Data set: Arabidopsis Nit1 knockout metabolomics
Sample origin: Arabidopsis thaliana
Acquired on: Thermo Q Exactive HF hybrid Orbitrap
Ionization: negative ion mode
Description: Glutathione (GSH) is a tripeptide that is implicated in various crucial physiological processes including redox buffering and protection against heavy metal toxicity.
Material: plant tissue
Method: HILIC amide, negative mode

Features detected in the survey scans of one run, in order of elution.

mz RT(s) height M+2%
84.7694 399 1.9e5 -
369.0829 399 1.8e5 -
233.0301 399 2.1e6 -
108.9008 399 1.5e6 -
182.0313 399 1.4e6 -
343.0672 399 1.2e6 -
110.8978 399 1.2e6 -
89.0232 399 1.1e6 -
117.0182 399 9.9e5 -
214.9961 399 8.7e5 -
775.1872 399 5.3e5 -
170.8324 399 4.9e5 -
176.0743 399 4.7e5 -
87.0074 399 4.1e5 -
109.0283 399 3.1e5 -
168.8354 399 3.1e5 -
190.0349 399 3.0e5 -
183.0291 399 2.9e5 -
146.0448 399 2.7e5 -
149.0446 399 2.7e5 -
152.8827 399 2.5e5 -
231.0639 399 2.3e5 -
132.0292 399 2.2e5 -
150.8857 399 2.1e5 -
116.0028 399 2.0e5 -
355.0674 399 2.0e5 -
125.8720 399 2.0e5 -
152.0205 399 2.0e5 -
239.0560 399 1.9e5 -
100.0028 400 2.5e6 -
153.8676 400 1.4e6 -
259.8163 400 1.3e6 -
72.9918 400 1.3e6 -
71.0125 400 1.1e6 -
155.8647 400 9.6e5 -
119.9459 400 7.6e5 -
221.0300 400 6.9e5 -
208.0645 400 6.7e5 -
132.8668 400 5.8e5 -
531.0998 400 4.4e5 -
174.8388 400 3.5e5 -
261.8925 400 3.4e5 -
256.8221 400 3.0e5 99
121.9429 400 2.9e5 -
513.0891 400 2.9e5 -
221.9026 400 2.3e5 -
136.8620 400 2.0e5 -
341.0881 400 1.9e5 -
315.8848 400 1.9e5 -
253.8270 400 1.9e5 -
154.8679 400 1.9e5 -
261.8132 400 1.8e5 -
205.8392 400 8.4e5 -
207.8364 400 8.2e5 -
209.9486 400 2.1e5 -
209.8335 400 2.1e5 -
201.8015 401 1.3e6 -
193.8150 401 5.7e5 -
231.9314 401 4.6e5 -
181.8368 401 4.5e5 -
179.8398 401 4.2e5 -
323.0353 401 3.4e5 -
321.0385 401 1.0e6 -
419.1100 401 5.1e5 -
459.0786 401 3.2e5 -
71.2663 401 2.1e5 -
477.0890 401 2.7e6 6
100.0028 401 2.0e6 -
91.0024 401 1.9e6 -
445.9035 401 5.1e5 79
384.9872 401 4.7e5 -
343.0203 401 4.4e5 32
71.2651 401 4.1e5 -
625.1421 401 4.1e5 -
108.0206 401 3.9e5 -
593.1133 401 3.3e5 -
152.0105 401 2.3e5 -
609.0875 401 2.2e5 -
317.1241 401 2.0e5 -
370.0394 402 8.7e5 -
146.9649 402 8.9e5 -
187.8604 402 7.4e5 -
386.0134 402 6.9e5 5
100.9324 402 6.5e5 -
189.8574 402 5.0e5 -
358.9944 402 4.1e5 -
162.9390 403 9.8e5 -
135.9199 403 5.9e5 -
108.9008 403 3.8e5 -
210.9825 403 2.5e5 -
137.9169 403 2.0e5 -
142.9976 403 2.1e6 -
133.0496 403 1.3e6 -
145.9487 403 5.9e5 -
369.0231 403 4.0e5 -
219.0143 404 7.5e5 -
286.8537 404 1.8e5 -
233.0777 404 4.4e5 -
129.9618 404 2.1e5 -
203.0821 405 4.5e5 -
